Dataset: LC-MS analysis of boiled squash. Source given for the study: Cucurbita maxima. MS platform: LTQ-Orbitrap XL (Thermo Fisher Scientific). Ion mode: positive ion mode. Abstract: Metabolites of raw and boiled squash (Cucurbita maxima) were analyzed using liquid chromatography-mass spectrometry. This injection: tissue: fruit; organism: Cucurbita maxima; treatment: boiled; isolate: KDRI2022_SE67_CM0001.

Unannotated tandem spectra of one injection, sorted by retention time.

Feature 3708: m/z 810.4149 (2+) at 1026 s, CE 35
#MZ|Rel. Int.
736.581|999
679.835|302
680.578|237
1164.457|181
666.276|152
1165.505|105
787.876|104
737.495|104
1221.483|91
723.120|90
1065.430|84
722.353|82
793.628|67
788.609|61
1222.594|51
1066.459|50
1166.526|40
727.660|39

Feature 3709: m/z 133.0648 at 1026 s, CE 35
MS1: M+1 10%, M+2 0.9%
#MZ|Rel. Int.
88.004|999
105.018|947
115.129|138
92.086|89
89.033|50
90.040|25

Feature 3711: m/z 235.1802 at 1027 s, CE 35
#MZ|Rel. Int.
86.044|999
87.081|52

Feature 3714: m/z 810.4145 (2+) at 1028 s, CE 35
#MZ|Rel. Int.
736.543|999
680.477|317
679.800|316
1164.531|196
788.062|175
1165.541|116
737.500|105
665.910|88
1221.524|86
723.093|85
666.594|82
1065.488|81
722.334|81
1222.437|62
793.605|51
994.362|47
1066.614|47
1166.513|42

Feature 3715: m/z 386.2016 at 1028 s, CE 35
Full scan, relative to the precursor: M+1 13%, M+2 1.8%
#MZ|Rel. Int.
294.946|999
236.897|503
258.966|376
162.946|237
368.787|143
276.957|118
294.276|107
368.163|94
144.872|79
332.708|57
240.953|57
236.120|51
217.098|41
127.056|35
253.888|28
340.032|28
367.081|24
340.971|22

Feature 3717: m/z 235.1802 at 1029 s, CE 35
#MZ|Rel. Int.
86.041|999
87.074|45

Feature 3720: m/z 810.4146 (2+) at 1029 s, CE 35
#MZ|Rel. Int.
736.547|999
679.850|312
680.544|255
1164.517|186
666.182|160
788.083|159
722.557|112
737.521|106
1165.525|102
1221.513|79
793.497|75
1065.449|71
1222.600|68
727.726|46
1066.460|43
1166.529|38
994.479|36
723.502|32

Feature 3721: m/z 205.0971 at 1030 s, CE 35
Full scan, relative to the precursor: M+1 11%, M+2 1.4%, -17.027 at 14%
#MZ|Rel. Int.
188.193|999

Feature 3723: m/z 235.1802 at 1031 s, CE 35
#MZ|Rel. Int.
86.042|999
87.050|48

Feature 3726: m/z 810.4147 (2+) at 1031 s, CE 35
#MZ|Rel. Int.
736.530|999
679.863|381
680.571|255
1164.519|177
737.447|177
788.094|160
666.052|151
1165.574|125
1221.578|92
723.094|87
1065.455|79
722.335|63
793.265|59
1222.484|55
1066.527|50
994.360|49
727.859|38
794.070|34

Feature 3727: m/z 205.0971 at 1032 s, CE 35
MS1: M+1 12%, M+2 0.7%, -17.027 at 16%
#MZ|Rel. Int.
188.063|999

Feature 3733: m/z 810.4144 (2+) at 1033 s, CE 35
#MZ|Rel. Int.
736.547|999
679.786|463
1164.524|234
666.011|169
787.898|131
722.683|120
680.501|114
1221.579|107
1065.407|96
735.836|73
793.139|72
1165.560|68
801.686|59
994.362|57
1222.508|40
788.531|36
728.053|30
1066.534|28

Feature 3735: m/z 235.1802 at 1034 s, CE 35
#MZ|Rel. Int.
86.040|999
86.995|63

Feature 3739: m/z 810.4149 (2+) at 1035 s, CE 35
#MZ|Rel. Int.
736.324|999
679.917|633
1164.406|284
736.964|230
788.005|214
665.984|195
722.372|150
1221.442|122
1065.399|113
793.162|113
1165.476|84
994.371|65
727.638|56
801.402|45
722.980|41
1222.642|40
1066.446|34
308.183|34

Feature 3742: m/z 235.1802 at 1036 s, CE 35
#MZ|Rel. Int.
86.069|999
87.052|51

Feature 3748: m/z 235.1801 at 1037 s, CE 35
#MZ|Rel. Int.
86.057|999
87.045|56

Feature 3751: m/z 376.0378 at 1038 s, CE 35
#MZ|Rel. Int.
308.007|999

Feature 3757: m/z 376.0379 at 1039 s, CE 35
#MZ|Rel. Int.
307.999|999

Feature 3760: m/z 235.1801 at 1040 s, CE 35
#MZ|Rel. Int.
86.048|999
87.138|61

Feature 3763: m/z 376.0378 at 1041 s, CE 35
#MZ|Rel. Int.
307.978|999

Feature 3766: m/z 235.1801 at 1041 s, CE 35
#MZ|Rel. Int.
86.053|999
87.074|43

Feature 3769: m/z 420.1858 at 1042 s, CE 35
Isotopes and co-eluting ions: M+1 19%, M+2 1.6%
#MZ|Rel. Int.
268.750|999
268.009|978
240.153|589
240.779|497
267.020|204
402.278|184
266.096|129
107.045|97
285.686|62
401.321|57
358.023|32
265.135|30
263.013|25
257.791|24
296.955|23
260.843|22
356.967|22
313.875|20

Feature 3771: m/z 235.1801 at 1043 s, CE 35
#MZ|Rel. Int.
86.039|999
87.073|54

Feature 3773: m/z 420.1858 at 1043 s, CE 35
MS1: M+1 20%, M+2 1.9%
#MZ|Rel. Int.
268.767|999
268.024|650
267.146|314
107.065|117
266.231|58
264.902|50
390.705|38
402.198|37
258.026|34
278.951|24
371.102|21
286.182|21

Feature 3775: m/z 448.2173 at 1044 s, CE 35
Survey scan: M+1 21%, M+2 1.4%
#MZ|Rel. Int.
313.796|999
392.482|265
222.876|194
430.190|166
236.220|158
415.999|109
135.151|95
389.374|93
431.332|87
317.148|84
318.225|84
439.176|83
260.314|83
259.108|82
284.320|74
331.254|70
228.209|64
402.694|48

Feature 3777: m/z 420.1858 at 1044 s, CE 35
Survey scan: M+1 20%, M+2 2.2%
#MZ|Rel. Int.
239.742|999
266.932|956
107.037|526
265.333|339
241.257|317
180.147|182
401.832|163
266.129|137
129.900|82
237.074|81
313.828|77
264.178|76
262.088|70
395.196|56
221.894|51
383.353|51
331.729|46
286.316|39

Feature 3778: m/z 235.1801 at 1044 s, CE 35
#MZ|Rel. Int.
86.039|999
87.056|53

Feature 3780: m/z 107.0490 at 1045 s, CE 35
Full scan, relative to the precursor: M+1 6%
#MZ|Rel. Int.
79.181|999
77.084|503

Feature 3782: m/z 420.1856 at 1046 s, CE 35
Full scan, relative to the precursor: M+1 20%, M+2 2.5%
#MZ|Rel. Int.
268.315|999
268.937|854
107.043|145
266.720|134
241.125|131
402.060|83
265.821|80
285.345|67
263.774|31
149.122|25
107.864|24
238.297|22
383.146|21

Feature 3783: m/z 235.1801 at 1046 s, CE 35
#MZ|Rel. Int.
86.075|999
87.150|54

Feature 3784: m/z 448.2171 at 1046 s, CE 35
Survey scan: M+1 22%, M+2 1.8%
#MZ|Rel. Int.
313.977|999
403.170|725
223.025|459
241.075|414
285.000|229
429.344|195
341.022|192
342.030|157
421.173|134
332.278|120
267.323|110
384.782|100
415.116|96
246.291|88
431.322|79
413.218|73
334.876|72
176.120|68

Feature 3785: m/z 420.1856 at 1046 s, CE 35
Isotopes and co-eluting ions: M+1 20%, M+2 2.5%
#MZ|Rel. Int.
267.709|999
267.085|674
266.079|247
107.046|188
285.951|151
401.889|81
402.754|66
180.218|55
285.276|55
265.069|48
261.737|37
398.993|32
257.949|25
384.957|24
314.103|22
219.027|21

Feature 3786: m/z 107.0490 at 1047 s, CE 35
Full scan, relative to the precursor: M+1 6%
#MZ|Rel. Int.
77.107|999
79.070|206
104.866|59

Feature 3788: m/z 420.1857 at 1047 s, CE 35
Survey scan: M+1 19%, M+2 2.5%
#MZ|Rel. Int.
267.977|999
240.297|788
267.138|503
240.922|299
107.092|246
285.221|106
402.411|99
265.285|76
266.091|70
401.405|64
264.114|35
286.026|33

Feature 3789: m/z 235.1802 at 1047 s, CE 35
#MZ|Rel. Int.
86.051|999
87.052|59

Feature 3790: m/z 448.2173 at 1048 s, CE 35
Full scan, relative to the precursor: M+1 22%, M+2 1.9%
#MZ|Rel. Int.
402.975|999
240.900|486
222.799|417
314.088|186
402.171|165
205.003|111
384.379|63
195.230|56
193.209|52
314.928|38
284.335|30
431.398|27
341.859|26
385.084|26
377.251|25
428.979|24
327.371|24
294.958|23

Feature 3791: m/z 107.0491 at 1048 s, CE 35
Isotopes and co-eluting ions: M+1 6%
#MZ|Rel. Int.
89.113|999
88.234|921
79.094|606
87.052|310
65.197|130

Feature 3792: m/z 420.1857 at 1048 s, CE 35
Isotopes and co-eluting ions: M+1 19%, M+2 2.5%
#MZ|Rel. Int.
268.173|999
403.070|990
268.909|493
402.262|207
214.041|196
403.787|184
106.882|167
360.347|131
379.178|98
279.912|89
354.910|75
296.055|71
346.799|65
376.075|51
343.376|48
318.132|36
242.187|35
375.180|34

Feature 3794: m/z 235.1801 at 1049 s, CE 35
#MZ|Rel. Int.
86.052|999
87.140|65

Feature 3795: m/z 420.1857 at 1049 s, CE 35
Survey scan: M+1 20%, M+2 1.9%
#MZ|Rel. Int.
268.736|999
267.836|865
240.733|667
239.745|159
107.066|147
402.284|48
401.389|39
238.767|22
396.435|21

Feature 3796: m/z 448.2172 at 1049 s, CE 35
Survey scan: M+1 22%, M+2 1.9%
#MZ|Rel. Int.
402.829|999
222.956|612
241.029|513
402.190|250
205.163|202
240.255|180
314.022|67
385.113|57
429.121|48
384.123|44
427.006|29
193.161|26
433.756|21

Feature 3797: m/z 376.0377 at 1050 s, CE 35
#MZ|Rel. Int.
307.978|999
309.043|68

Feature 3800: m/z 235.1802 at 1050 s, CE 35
#MZ|Rel. Int.
86.064|999
87.165|41

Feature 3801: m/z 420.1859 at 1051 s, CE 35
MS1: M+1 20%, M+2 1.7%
#MZ|Rel. Int.
240.774|999
240.087|445
401.304|300
107.131|293
402.412|205
239.059|145
398.102|67
284.221|52
367.944|44
385.451|39
389.202|36
375.307|34
275.028|30
265.207|28
356.853|25
311.387|25
384.177|24
236.888|21

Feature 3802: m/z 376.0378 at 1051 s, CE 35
#MZ|Rel. Int.
307.970|999
308.947|81

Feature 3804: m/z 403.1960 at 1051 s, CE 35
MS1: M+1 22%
#MZ|Rel. Int.
223.082|999
241.019|651
205.119|580
384.676|106
121.110|101
385.347|65
187.156|46
159.149|33
175.106|27
366.892|22

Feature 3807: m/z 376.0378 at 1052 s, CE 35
#MZ|Rel. Int.
307.957|999
308.986|50

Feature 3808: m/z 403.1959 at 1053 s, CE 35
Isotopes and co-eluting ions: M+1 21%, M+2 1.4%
#MZ|Rel. Int.
222.956|999
240.913|556
205.091|350
240.217|139
384.969|64
121.044|43
384.215|35
187.190|29
159.102|23

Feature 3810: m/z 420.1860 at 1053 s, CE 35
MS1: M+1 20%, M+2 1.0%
#MZ|Rel. Int.
267.845|999
402.137|410
408.177|296
266.953|267
396.399|266
401.166|222
397.401|163
264.839|103
357.264|100
398.957|92
411.041|89
107.011|85
383.211|75
351.988|63
288.074|62
299.166|61
266.034|57
285.719|56

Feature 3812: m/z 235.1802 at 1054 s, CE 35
#MZ|Rel. Int.
86.063|999
87.045|55

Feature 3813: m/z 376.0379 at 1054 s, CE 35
#MZ|Rel. Int.
307.961|999
309.011|48

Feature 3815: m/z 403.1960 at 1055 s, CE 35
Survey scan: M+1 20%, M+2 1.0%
#MZ|Rel. Int.
223.057|999
240.838|742
205.069|440
384.952|89
239.986|73
120.995|57
384.238|49
159.193|30
187.215|28
193.222|21

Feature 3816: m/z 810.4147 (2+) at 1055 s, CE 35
#MZ|Rel. Int.
736.489|999
679.997|539
1164.521|267
666.021|173
788.186|140
1065.389|121
722.365|118
1221.482|118
793.190|97
1165.444|64
994.371|63
735.849|60
727.651|52
679.377|46
1222.549|41
801.947|39
723.031|38
787.449|30

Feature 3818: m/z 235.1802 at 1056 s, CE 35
#MZ|Rel. Int.
86.026|999
87.149|62

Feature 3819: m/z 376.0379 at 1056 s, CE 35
#MZ|Rel. Int.
307.996|999
308.995|68

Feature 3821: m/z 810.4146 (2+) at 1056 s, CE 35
#MZ|Rel. Int.
736.443|999
679.999|940
737.078|927
1164.458|345
788.097|251
722.596|234
1165.538|216
665.799|184
1065.426|148
1221.565|146
680.920|141
793.118|102
1222.571|101
666.610|100
735.820|92
727.720|81
793.965|77
1066.440|75

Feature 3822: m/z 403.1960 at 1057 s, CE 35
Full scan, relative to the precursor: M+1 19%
#MZ|Rel. Int.
222.931|999
241.004|536
205.119|422
384.971|251
240.268|195
356.964|157
121.076|90
341.394|63
271.251|57
394.224|55
193.160|47
339.286|46
187.186|46
397.039|39
349.006|38
201.138|38
328.139|36
393.104|35

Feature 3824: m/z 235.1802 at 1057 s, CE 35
#MZ|Rel. Int.
86.036|999
87.048|62

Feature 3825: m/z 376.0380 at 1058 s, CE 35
#MZ|Rel. Int.
308.015|999
309.002|54

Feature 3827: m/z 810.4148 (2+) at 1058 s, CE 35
#MZ|Rel. Int.
736.409|999
737.132|682
679.785|486
680.552|474
1164.472|288
722.797|249
1165.510|174
788.562|167
787.856|146
1065.408|144
665.851|141
1221.481|126
666.666|106
793.092|96
728.164|83
994.492|80
1222.478|79
1066.376|76

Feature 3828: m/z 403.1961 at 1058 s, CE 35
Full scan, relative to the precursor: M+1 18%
#MZ|Rel. Int.
223.082|999
341.174|513
205.171|283
385.236|270
356.971|225
333.265|188
336.846|188
394.220|168
343.120|160
259.209|155
175.125|100
384.329|97
367.345|90
327.985|89
253.172|88
272.246|84
187.162|84
357.840|67

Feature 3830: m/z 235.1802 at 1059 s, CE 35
#MZ|Rel. Int.
86.020|999
87.077|61

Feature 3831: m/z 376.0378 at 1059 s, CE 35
#MZ|Rel. Int.
307.971|999
308.993|60

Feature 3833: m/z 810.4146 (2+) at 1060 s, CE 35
#MZ|Rel. Int.
736.298|999
737.041|784
680.103|741
1164.486|278
666.114|219
788.084|219
1165.502|205
722.627|198
1065.359|174
681.005|134
1221.561|120
793.195|112
1222.544|85
788.980|74
994.338|72
723.361|63
1066.507|61
727.608|60

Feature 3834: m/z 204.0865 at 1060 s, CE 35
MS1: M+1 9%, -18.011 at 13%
#MZ|Rel. Int.
185.956|999
158.112|569
162.949|226
138.160|85
180.865|84
168.099|57
114.016|42
126.050|41
191.968|36
143.965|34
93.069|20

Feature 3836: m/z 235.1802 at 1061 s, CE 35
#MZ|Rel. Int.
86.031|999
87.098|55

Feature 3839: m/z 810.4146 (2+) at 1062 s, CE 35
#MZ|Rel. Int.
736.339|999
737.115|673
679.865|467
680.530|401
1164.476|257
722.567|220
666.123|198
1165.514|171
787.881|165
788.574|160
1221.502|135
1065.380|130
793.576|104
1222.546|96
727.854|72
1066.465|68
679.246|59
994.378|58

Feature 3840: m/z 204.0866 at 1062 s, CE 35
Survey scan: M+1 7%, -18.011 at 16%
#MZ|Rel. Int.
185.954|999
158.037|507
163.049|236
138.093|88
168.084|81
180.996|81
126.056|48
113.961|42
144.009|32
183.109|26
191.997|22
156.060|22

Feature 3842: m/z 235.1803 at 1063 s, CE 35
#MZ|Rel. Int.
86.048|999
87.139|49

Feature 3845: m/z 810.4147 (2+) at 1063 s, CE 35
#MZ|Rel. Int.
680.007|999
736.377|978
737.025|856
1164.525|331
1165.512|205
788.576|180
665.804|174
787.843|173
680.977|154
1065.362|151
722.383|142
1221.529|138
666.643|127
793.192|122
723.053|118
1222.535|97
727.699|95
735.767|83

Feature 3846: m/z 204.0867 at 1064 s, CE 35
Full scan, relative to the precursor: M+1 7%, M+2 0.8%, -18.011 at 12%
#MZ|Rel. Int.
185.890|999
158.052|449
163.002|376
138.136|137
180.982|110
167.986|93
126.031|91
114.079|63
93.126|36
144.064|34
96.109|32
156.097|24

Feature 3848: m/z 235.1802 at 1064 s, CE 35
#MZ|Rel. Int.
86.050|999
87.082|49

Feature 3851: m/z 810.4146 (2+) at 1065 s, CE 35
#MZ|Rel. Int.
736.598|999
679.833|321
680.595|293
1164.544|190
788.067|141
666.096|140
1165.503|108
1221.497|100
737.486|93
722.398|82
1065.490|74
793.100|71
1222.472|66
723.145|58
735.883|55
794.040|53
994.386|47
1066.482|40

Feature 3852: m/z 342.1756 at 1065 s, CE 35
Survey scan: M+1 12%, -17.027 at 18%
#MZ|Rel. Int.
162.886|999
297.036|184
117.103|162
274.108|113
323.159|85
127.106|46
322.025|22
278.975|20
